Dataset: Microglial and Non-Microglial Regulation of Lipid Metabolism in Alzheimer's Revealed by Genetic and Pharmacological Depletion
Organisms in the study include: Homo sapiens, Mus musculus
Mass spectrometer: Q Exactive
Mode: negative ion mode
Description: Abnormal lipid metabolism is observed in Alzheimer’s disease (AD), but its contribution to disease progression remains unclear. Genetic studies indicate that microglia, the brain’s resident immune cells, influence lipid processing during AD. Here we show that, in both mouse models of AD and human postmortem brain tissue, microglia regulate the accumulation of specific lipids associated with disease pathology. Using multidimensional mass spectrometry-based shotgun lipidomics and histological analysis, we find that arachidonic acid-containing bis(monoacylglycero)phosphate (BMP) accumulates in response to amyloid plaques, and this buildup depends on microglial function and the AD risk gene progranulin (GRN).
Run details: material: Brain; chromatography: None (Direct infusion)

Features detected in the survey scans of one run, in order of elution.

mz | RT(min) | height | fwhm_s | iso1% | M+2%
780.469 | 0.03 | 1.0e5 | 6 | 66 | -
825.928 | 0.03 | 1.0e5 | 7 | - | -
620.942 | 0.03 | 8.7e4 | 7 | - | -
836.470 | 0.03 | 7.5e4 | 6 | - | -
908.920 | 0.03 | 6.8e4 | 5 | - | -
779.477 | 0.03 | 5.5e4 | 7 | - | -
501.311 | 0.03 | 5.0e4 | 3 | - | -
751.425 | 0.03 | 5.0e4 | 7 | - | -
958.917 | 0.03 | 4.7e4 | 7 | - | -
895.484 | 0.03 | 4.7e4 | 7 | - | -
695.473 | 0.04 | 9.9e4 | 7 | - | -
782.525 | 0.04 | 7.9e4 | 7 | - | -
910.460 | 0.04 | 6.9e4 | 6 | - | -
925.921 | 0.04 | 6.1e4 | 6 | - | -
769.392 | 0.04 | 5.6e4 | 7 | - | -
875.924 | 0.04 | 5.2e4 | 7 | - | -
878.517 | 0.04 | 5.0e4 | 6 | - | -
854.516 | 0.05 | 8.9e4 | 7 | - | -
765.536 | 0.05 | 4.8e4 | 2 | - | -
881.514 | 0.05 | 4.5e4 | 7 | - | -
872.590 | 0.05 | 4.4e4 | 7 | - | -
863.561 | 0.06 | 5.0e4 | 7 | - | -
859.520 | 0.06 | 4.4e4 | 7 | - | -
684.583 | 0.06 | 3.5e4 | 6 | - | -
818.543 | 0.07 | 7.5e4 | 7 | - | -
823.559 | 0.07 | 6.6e4 | 7 | - | -
904.514 | 0.07 | 4.2e4 | 3 | - | -
630.537 | 0.07 | 3.6e4 | 5 | - | -
784.440 | 0.07 | 3.4e4 | 4 | - | -
856.534 | 0.08 | 6.5e4 | 7 | - | -
601.495 | 0.08 | 4.7e4 | 6 | - | -
823.523 | 0.09 | 9.6e4 | 7 | - | -
833.518 | 0.09 | 3.6e4 | 4 | - | -
506.322 | 0.09 | 3.4e4 | 3 | - | -
718.531 | 0.09 | 3.4e4 | 4 | - | -
662.535 | 0.10 | 7.2e4 | 6 | - | -
681.440 | 0.10 | 6.9e4 | 7 | - | -
735.453 | 0.10 | 5.4e4 | 6 | - | -
658.523 | 0.10 | 5.1e4 | 7 | - | -
850.520 | 0.10 | 5.1e4 | 5 | - | -
768.456 | 0.10 | 4.9e4 | 7 | - | -
880.608 | 0.10 | 4.6e4 | 3 | - | -
920.842 | 0.10 | 4.4e4 | 4 | - | -
556.314 | 0.10 | 3.7e4 | 4 | - | -
955.927 | 0.10 | 3.5e4 | 3 | - | -
558.403 | 0.10 | 3.5e4 | 3 | - | -
702.945 | 0.10 | 3.3e4 | 4 | - | -
680.507 | 0.10 | 6.1e4 | 7 | - | -
888.932 | 0.10 | 4.2e4 | 3 | - | -
749.468 | 0.10 | 4.0e4 | 5 | - | -
987.916 | 0.10 | 3.3e4 | 3 | - | -
579.444 | 0.10 | 3.1e4 | 5 | - | -
629.544 | 0.11 | 5.0e4 | 5 | - | -
627.528 | 0.11 | 4.0e4 | 5 | - | -
568.436 | 0.11 | 3.4e4 | 3 | - | -
726.452 | 0.12 | 4.8e4 | 6 | - | -
876.525 | 0.12 | 3.3e4 | 3 | - | -
588.258 | 0.16 | 3.1e2 | 3 | - | -
588.142 | 0.18 | 3.7e2 | 6 | - | -
588.204 | 0.18 | 3.0e2 | 3 | - | -
588.133 | 0.20 | 3.9e2 | 6 | - | -
588.111 | 0.25 | 4.3e2 | 12 | 45 | -
588.667 | 0.30 | 1.6e2 | 5 | - | -
588.081 | 0.32 | 3.9e2 | 13 | - | -
588.072 | 0.33 | 4.5e2 | 11 | - | -
588.062 | 0.34 | 6.9e2 | 7 | - | -
588.051 | 0.34 | 5.9e2 | 3 | - | -
663.537 | 0.34 | 3.8e2 | 2 | - | -
588.125 | 0.35 | 3.5e2 | 7 | - | -
588.190 | 0.36 | 3.0e2 | 8 | - | -
588.201 | 0.37 | 2.6e2 | 7 | - | -
588.091 | 0.38 | 4.0e2 | 12 | 49 | -
588.583 | 0.39 | 2.7e2 | 5 | - | -
588.573 | 0.40 | 1.7e2 | 6 | - | -
663.543 | 0.41 | 1.8e2 | 6 | - | -
588.017 | 0.43 | 2.8e2 | 2 | - | -
588.026 | 0.43 | 2.0e2 | 2 | - | -
588.101 | 0.44 | 4.5e2 | 15 | - | -
588.119 | 0.44 | 4.4e2 | 5 | - | -
588.131 | 0.44 | 4.2e2 | 3 | - | -
839.635 | 0.48 | 1.0e5 | 3 | - | -
876.665 | 0.48 | 1.0e5 | 2 | 55 | -
737.486 | 0.48 | 9.5e4 | 36 | - | -
823.559 | 0.48 | 9.4e4 | 6 | - | -
876.582 | 0.48 | 9.4e4 | 3 | - | -
918.592 | 0.48 | 8.6e4 | 16 | - | -
751.426 | 0.48 | 8.2e4 | 6 | - | -
878.493 | 0.48 | 7.6e4 | 48 | - | -
546.311 | 0.48 | 7.4e4 | 2 | - | -
850.567 | 0.48 | 7.3e4 | 9 | - | -
702.541 | 0.48 | 7.1e4 | 4 | - | -
772.581 | 0.48 | 7.1e4 | 4 | - | -
631.485 | 0.48 | 7.0e4 | 6 | - | -
946.577 | 0.48 | 6.7e4 | 10 | - | -
906.592 | 0.48 | 6.5e4 | 10 | - | -
506.322 | 0.48 | 5.5e4 | 20 | - | -
532.296 | 0.48 | 5.1e4 | 8 | - | -
987.837 | 0.48 | 4.2e4 | 6 | - | -
910.460 | 0.49 | 1.0e5 | 3 | - | -
819.546 | 0.49 | 1.0e5 | 3 | - | -
633.500 | 0.49 | 1.0e5 | 9 | - | -
859.622 | 0.49 | 9.8e4 | 4 | - | -
780.408 | 0.49 | 9.8e4 | 5 | - | -
865.497 | 0.49 | 9.7e4 | 6 | - | -
895.577 | 0.49 | 9.2e4 | 9 | - | -
782.405 | 0.49 | 9.0e4 | 3 | - | -
878.517 | 0.49 | 8.4e4 | 15 | - | -
683.590 | 0.49 | 8.4e4 | 14 | - | -
912.456 | 0.49 | 8.3e4 | 33 | - | -
825.520 | 0.49 | 8.1e4 | 8 | - | -
909.545 | 0.49 | 7.8e4 | 9 | - | -
609.947 | 0.49 | 7.7e4 | 4 | - | -
879.520 | 0.49 | 7.6e4 | 4 | - | -
916.506 | 0.49 | 7.6e4 | 5 | - | -
876.482 | 0.49 | 7.5e4 | 7 | - | -
904.513 | 0.49 | 7.4e4 | 11 | - | -
879.497 | 0.49 | 7.2e4 | 7 | - | -
850.520 | 0.49 | 7.2e4 | 9 | - | -
830.624 | 0.49 | 7.0e4 | 3 | - | -
814.719 | 0.49 | 7.0e4 | 9 | - | -
759.469 | 0.49 | 6.5e4 | 3 | - | -
881.514 | 0.49 | 6.2e4 | 43 | - | -
558.329 | 0.49 | 6.0e4 | 3 | - | -
856.533 | 0.49 | 5.8e4 | 9 | - | -
769.499 | 0.49 | 5.3e4 | 7 | - | -
872.516 | 0.49 | 5.1e4 | 9 | - | -
732.551 | 0.49 | 5.0e4 | 5 | - | -
792.933 | 0.49 | 4.8e4 | 8 | - | -
849.593 | 0.50 | 9.1e4 | 11 | - | -
714.504 | 0.50 | 5.5e4 | 9 | - | -
796.372 | 0.51 | 6.2e4 | 25 | - | -
842.929 | 0.51 | 4.4e4 | 5 | - | -
902.634 | 0.51 | 4.0e4 | 5 | - | -
893.617 | 0.51 | 5.0e4 | 4 | - | -
819.609 | 0.51 | 3.5e4 | 6 | - | -
741.500 | 0.52 | 5.2e4 | 35 | - | -
859.520 | 0.52 | 4.8e4 | 10 | - | -
874.650 | 0.52 | 4.7e4 | 5 | - | -
655.504 | 0.53 | 3.9e4 | 5 | - | -
531.302 | 0.53 | 3.7e4 | 5 | - | -
630.492 | 0.54 | 8.8e4 | 8 | - | -
601.495 | 0.54 | 7.4e4 | 68 | - | -
904.442 | 0.54 | 7.2e4 | 12 | - | -
681.500 | 0.54 | 6.7e4 | 8 | - | -
689.482 | 0.54 | 6.4e4 | 12 | - | -
923.608 | 0.54 | 5.9e4 | 8 | - | -
792.565 | 0.54 | 5.6e4 | 20 | - | -
718.526 | 0.54 | 5.1e4 | 9 | - | -
898.505 | 0.54 | 4.5e4 | 7 | - | -
873.593 | 0.54 | 4.2e4 | 8 | - | -
848.515 | 0.54 | 4.1e4 | 3 | - | -
846.478 | 0.54 | 4.0e4 | 5 | - | -
602.460 | 0.55 | 7.5e4 | 67 | - | -
832.516 | 0.55 | 6.6e4 | 15 | - | -
805.471 | 0.55 | 6.4e4 | 10 | - | -
898.485 | 0.55 | 5.3e4 | 40 | - | -
780.564 | 0.56 | 9.3e4 | 22 | - | -
884.443 | 0.56 | 7.5e4 | 14 | - | -
749.468 | 0.56 | 5.8e4 | 14 | - | -
902.517 | 0.57 | 7.4e4 | 23 | 57 | -
906.439 | 0.57 | 5.9e4 | 20 | - | -
718.535 | 0.57 | 5.2e4 | 7 | - | -
709.940 | 0.57 | 4.3e4 | 3 | - | -
872.590 | 0.58 | 6.5e4 | 21 | - | -
715.564 | 0.58 | 5.4e4 | 10 | - | -
911.463 | 0.58 | 4.6e4 | 7 | - | -
604.513 | 0.58 | 4.0e4 | 7 | - | -
925.921 | 0.58 | 3.9e4 | 3 | - | -
739.390 | 0.58 | 3.7e4 | 5 | - | -
831.523 | 0.58 | 9.0e4 | 9 | - | -
683.467 | 0.58 | 8.6e4 | 21 | - | -
830.482 | 0.58 | 7.1e4 | 26 | - | -
842.587 | 0.58 | 6.8e4 | 11 | - | -
801.481 | 0.58 | 6.6e4 | 8 | - | -
579.445 | 0.58 | 6.4e4 | 18 | - | -
858.654 | 0.58 | 5.7e4 | 15 | - | -
821.465 | 0.58 | 5.6e4 | 7 | - | -
830.624 | 0.58 | 5.5e4 | 19 | - | -
900.483 | 0.58 | 5.4e4 | 3 | - | -
724.429 | 0.58 | 5.4e4 | 5 | - | -
770.565 | 0.58 | 4.9e4 | 7 | - | -
512.957 | 0.58 | 4.7e4 | 7 | - | -
851.519 | 0.58 | 4.5e4 | 6 | - | -
920.589 | 0.58 | 4.3e4 | 9 | - | -
688.946 | 0.58 | 4.2e4 | 5 | - | -
675.938 | 0.58 | 3.8e4 | 3 | - | -
744.411 | 0.59 | 7.2e4 | 21 | - | -
759.469 | 0.63 | 3.5e4 | 3 | - | -
586.957 | 0.63 | 3.0e4 | 3 | - | -
856.495 | 0.64 | 5.0e4 | 3 | - | -
732.551 | 0.64 | 4.0e4 | 4 | - | -
613.512 | 0.65 | 3.2e4 | 4 | - | -
741.427 | 0.66 | 3.3e4 | 4 | - | -
572.478 | 0.67 | 4.4e4 | 25 | - | -
837.472 | 0.67 | 3.7e4 | 6 | - | -
840.363 | 0.67 | 2.7e4 | 4 | - | -
838.632 | 0.68 | 7.1e4 | 12 | - | -
725.935 | 0.68 | 5.1e4 | 7 | - | -
630.537 | 0.68 | 4.9e4 | 14 | - | -
892.925 | 0.68 | 4.9e4 | 5 | - | -
876.483 | 0.68 | 4.4e4 | 8 | - | -
947.581 | 0.68 | 4.0e4 | 6 | - | -
655.504 | 0.68 | 3.9e4 | 13 | - | -
852.523 | 0.68 | 3.8e4 | 6 | - | -
875.489 | 0.68 | 3.3e4 | 14 | - | -
898.505 | 0.68 | 3.3e4 | 6 | - | -
838.536 | 0.69 | 4.4e4 | 6 | - | -
879.521 | 0.69 | 4.3e4 | 4 | - | -
641.524 | 0.69 | 3.9e4 | 6 | - | -
820.537 | 0.69 | 3.4e4 | 4 | - | -
925.922 | 0.69 | 3.4e4 | 6 | - | -
718.533 | 0.70 | 5.3e4 | 6 | - | -
852.934 | 0.70 | 4.3e4 | 9 | - | -
807.570 | 0.70 | 4.2e4 | 6 | - | -
752.942 | 0.70 | 4.1e4 | 3 | - | -
732.551 | 0.70 | 3.6e4 | 9 | - | -
742.494 | 0.70 | 3.3e4 | 4 | - | -
814.718 | 0.71 | 5.5e4 | 4 | - | -
851.609 | 0.71 | 5.2e4 | 9 | - | -
833.502 | 0.71 | 4.7e4 | 8 | - | -
542.372 | 0.71 | 2.7e4 | 3 | - | -
822.558 | 0.72 | 8.6e4 | 3 | - | -
834.575 | 0.72 | 4.1e4 | 8 | - | -
896.486 | 0.73 | 3.5e4 | 4 | - | -
724.429 | 0.74 | 4.9e4 | 6 | - | -
844.483 | 0.74 | 4.1e4 | 5 | - | -
958.917 | 0.74 | 3.9e4 | 4 | - | -
760.413 | 0.74 | 3.7e4 | 8 | - | -
818.579 | 0.74 | 3.6e4 | 12 | - | -
802.493 | 0.74 | 3.6e4 | 6 | - | -
570.946 | 0.75 | 3.8e4 | 6 | - | -
793.554 | 0.77 | 7.1e4 | 14 | - | -
878.428 | 0.77 | 4.5e4 | 36 | - | -
625.941 | 0.77 | 3.9e4 | 6 | - | -
872.516 | 0.77 | 3.9e4 | 7 | - | -
832.540 | 0.77 | 3.6e4 | 10 | - | -
560.400 | 0.77 | 3.5e4 | 9 | - | -
879.496 | 0.78 | 3.3e4 | 8 | - | -
822.537 | 0.78 | 9.0e4 | 8 | - | -
754.549 | 0.78 | 4.4e4 | 8 | - | -
715.564 | 0.78 | 4.4e4 | 6 | - | -
874.649 | 0.79 | 4.4e4 | 14 | - | -
848.562 | 0.79 | 3.6e4 | 6 | - | -
925.921 | 0.80 | 5.8e4 | 4 | - | -
821.465 | 0.80 | 5.4e4 | 9 | - | -
826.347 | 0.80 | 4.4e4 | 19 | - | -
807.569 | 0.80 | 4.1e4 | 5 | - | -
852.524 | 0.81 | 4.5e4 | 7 | - | -
838.365 | 0.81 | 3.6e4 | 3 | - | -
695.259 | 0.81 | 3.2e4 | 4 | - | -
526.954 | 0.82 | 5.3e4 | 12 | - | -
975.917 | 0.82 | 4.3e4 | 8 | - | -
845.543 | 0.82 | 3.4e4 | 7 | - | -
992.919 | 0.83 | 5.6e4 | 15 | - | -
730.562 | 0.83 | 4.4e4 | 12 | - | -
838.536 | 0.83 | 4.1e4 | 6 | - | -
759.470 | 0.83 | 3.3e4 | 5 | - | -
686.950 | 0.84 | 5.1e4 | 15 | - | -
746.556 | 0.84 | 4.3e4 | 17 | - | -
856.514 | 0.84 | 3.1e4 | 3 | - | -
752.556 | 0.85 | 4.8e4 | 4 | - | -
795.530 | 0.85 | 4.7e4 | 4 | - | -
903.520 | 0.85 | 3.6e4 | 6 | - | -
877.623 | 0.85 | 5.1e4 | 4 | - | -
760.413 | 0.85 | 3.6e4 | 4 | - | -
818.579 | 0.85 | 3.1e4 | 5 | - | -
588.500 | 0.86 | 8.9e4 | 24 | - | -
800.562 | 0.86 | 6.8e4 | 33 | - | -
851.609 | 0.86 | 6.5e4 | 5 | - | -
770.566 | 0.86 | 4.7e4 | 5 | - | -
632.445 | 0.86 | 4.5e4 | 31 | - | -
776.495 | 0.86 | 4.2e4 | 7 | - | -
879.521 | 0.86 | 4.0e4 | 4 | - | -
506.322 | 0.86 | 3.8e4 | 4 | - | -
987.916 | 0.86 | 3.7e4 | 4 | - | -
801.481 | 0.87 | 5.6e4 | 21 | - | -
590.498 | 0.87 | 4.7e4 | 3 | - | -
659.517 | 0.87 | 3.9e4 | 5 | - | -
858.654 | 0.89 | 4.9e4 | 19 | - | -
829.531 | 0.89 | 4.6e4 | 9 | - | -
833.502 | 0.90 | 5.5e4 | 8 | - | -
732.551 | 0.90 | 4.0e4 | 4 | - | -
759.936 | 0.91 | 5.3e4 | 5 | - | -
976.925 | 0.91 | 4.1e4 | 4 | - | -
880.607 | 0.92 | 5.0e4 | 12 | - | -
823.539 | 0.92 | 4.2e4 | 7 | - | -
873.592 | 0.92 | 3.3e4 | 3 | - | -
840.363 | 0.92 | 3.1e4 | 10 | - | -
742.494 | 0.92 | 2.9e4 | 3 | - | -
793.554 | 0.92 | 9.3e4 | 6 | - | -
872.516 | 0.92 | 5.8e4 | 10 | - | -
586.957 | 0.92 | 4.9e4 | 13 | - | -
814.719 | 0.92 | 4.6e4 | 5 | - | -
821.465 | 0.92 | 4.3e4 | 8 | - | -
776.477 | 0.92 | 4.0e4 | 26 | - | -
806.500 | 0.92 | 4.0e4 | 6 | - | -
856.533 | 0.93 | 5.3e4 | 13 | - | -
859.519 | 0.93 | 5.0e4 | 9 | - | -
925.920 | 0.93 | 4.7e4 | 3 | - | -
876.483 | 0.93 | 4.3e4 | 7 | - | -
558.330 | 0.95 | 5.5e4 | 37 | - | -
788.939 | 0.95 | 5.2e4 | 20 | - | -
834.575 | 0.95 | 4.1e4 | 12 | - | -
628.379 | 0.95 | 3.7e4 | 12 | - | -
718.526 | 0.96 | 6.0e4 | 7 | - | -
613.512 | 0.96 | 4.9e4 | 9 | - | -
754.494 | 0.96 | 4.0e4 | 3 | - | -
570.946 | 0.98 | 4.3e4 | 13 | - | -
838.631 | 0.99 | 9.6e4 | 5 | - | -
822.559 | 0.99 | 7.7e4 | 5 | - | -
752.555 | 0.99 | 7.1e4 | 30 | - | -
863.561 | 0.99 | 6.7e4 | 41 | - | -
923.608 | 0.99 | 5.9e4 | 13 | - | -
856.495 | 0.99 | 4.7e4 | 4 | - | -
625.942 | 0.99 | 4.6e4 | 4 | - | -
851.608 | 0.99 | 4.4e4 | 12 | - | -
655.504 | 0.99 | 3.9e4 | 6 | - | -
906.593 | 0.99 | 3.8e4 | 6 | - | -
641.524 | 0.99 | 3.7e4 | 9 | - | -
770.566 | 0.99 | 3.4e4 | 3 | - | -
802.493 | 0.99 | 3.4e4 | 3 | - | -
916.506 | 0.99 | 6.9e4 | 21 | - | -
847.502 | 0.99 | 4.2e4 | 8 | - | -
944.425 | 0.99 | 3.8e4 | 8 | - | -
880.425 | 1.00 | 4.0e4 | 9 | - | -
832.540 | 1.00 | 4.0e4 | 9 | - | -
838.537 | 1.00 | 3.9e4 | 7 | - | -
628.379 | 1.01 | 4.8e4 | 4 | - | -
860.470 | 1.01 | 3.9e4 | 5 | - | -
572.478 | 1.01 | 3.1e4 | 4 | - | -
735.453 | 1.03 | 7.4e4 | 17 | - | -
908.637 | 1.03 | 5.6e4 | 4 | - | -
852.524 | 1.03 | 5.1e4 | 4 | - | -
824.351 | 1.03 | 4.7e4 | 24 | - | -
879.521 | 1.03 | 4.7e4 | 5 | - | -
751.425 | 1.04 | 5.6e4 | 49 | - | -
543.342 | 1.04 | 4.6e4 | 22 | - | -
888.931 | 1.04 | 3.5e4 | 9 | - | -
590.497 | 1.04 | 3.3e4 | 3 | - | -
545.318 | 1.05 | 4.4e4 | 25 | - | -
906.439 | 1.05 | 4.0e4 | 7 | - | -
806.499 | 1.05 | 3.5e4 | 4 | - | -
790.416 | 1.05 | 3.5e4 | 5 | - | -
651.473 | 1.06 | 3.9e4 | 13 | - | -
925.921 | 1.08 | 6.1e4 | 9 | - | -
976.925 | 1.08 | 4.0e4 | 6 | - | -
659.517 | 1.08 | 3.9e4 | 7 | - | -
775.931 | 1.09 | 9.2e4 | 20 | - | -
768.512 | 1.09 | 6.4e4 | 4 | - | -
625.941 | 1.09 | 5.2e4 | 8 | - | -
512.957 | 1.09 | 4.1e4 | 8 | - | -
796.372 | 1.09 | 4.0e4 | 6 | - | -
759.937 | 1.10 | 5.1e4 | 5 | - | -
800.561 | 1.10 | 4.1e4 | 6 | - | -
702.541 | 1.11 | 4.2e4 | 7 | - | -
845.542 | 1.11 | 3.4e4 | 4 | - | -
824.527 | 1.12 | 4.5e4 | 14 | - | -
900.435 | 1.12 | 3.1e4 | 5 | - | -
793.555 | 1.12 | 7.2e4 | 9 | - | -
820.539 | 1.12 | 4.4e4 | 10 | - | -
872.633 | 1.12 | 4.4e4 | 6 | - | -
655.504 | 1.12 | 3.7e4 | 4 | - | -
801.481 | 1.13 | 4.8e4 | 5 | - | -
636.954 | 1.13 | 4.8e4 | 25 | - | -
911.464 | 1.13 | 4.3e4 | 4 | - | -
785.486 | 1.13 | 3.9e4 | 6 | - | -
567.443 | 1.13 | 3.8e4 | 6 | - | -
903.520 | 1.13 | 3.1e4 | 4 | - | -
746.557 | 1.16 | 4.1e4 | 5 | - | -
638.949 | 1.17 | 7.0e4 | 40 | - | -
776.938 | 1.17 | 4.8e4 | 4 | - | -
754.493 | 1.17 | 4.6e4 | 12 | - | -
779.477 | 1.18 | 8.2e4 | 56 | - | -
908.920 | 1.18 | 7.7e4 | 6 | - | -
918.925 | 1.18 | 6.0e4 | 6 | - | -
718.530 | 1.18 | 5.8e4 | 17 | - | -
626.947 | 1.18 | 5.8e4 | 18 | - | -
876.525 | 1.18 | 5.7e4 | 18 | 65 | -
877.623 | 1.18 | 4.5e4 | 17 | - | -
898.504 | 1.18 | 4.4e4 | 3 | - | -
776.477 | 1.18 | 4.0e4 | 5 | - | -
879.496 | 1.18 | 3.9e4 | 6 | - | -
524.296 | 1.18 | 3.8e4 | 10 | - | -
919.596 | 1.18 | 3.8e4 | 3 | - | -
850.519 | 1.19 | 6.3e4 | 25 | - | -
793.554 | 1.19 | 6.7e4 | 8 | - | -
749.468 | 1.19 | 6.0e4 | 40 | - | -
738.943 | 1.19 | 4.2e4 | 6 | - | -
806.499 | 1.19 | 3.9e4 | 6 | - | -
856.497 | 1.20 | 6.3e4 | 3 | - | -
632.445 | 1.20 | 5.3e4 | 10 | - | -
824.351 | 1.20 | 4.6e4 | 9 | - | -
628.380 | 1.20 | 3.9e4 | 5 | - | -
560.400 | 1.20 | 3.5e4 | 5 | - | -
886.440 | 1.21 | 4.8e4 | 29 | - | -
855.520 | 1.22 | 4.9e4 | 21 | - | -
801.481 | 1.22 | 4.1e4 | 7 | - | -
908.636 | 1.23 | 4.9e4 | 29 | - | -
680.507 | 1.24 | 7.9e4 | 67 | - | -
834.575 | 1.24 | 3.9e4 | 4 | - | -
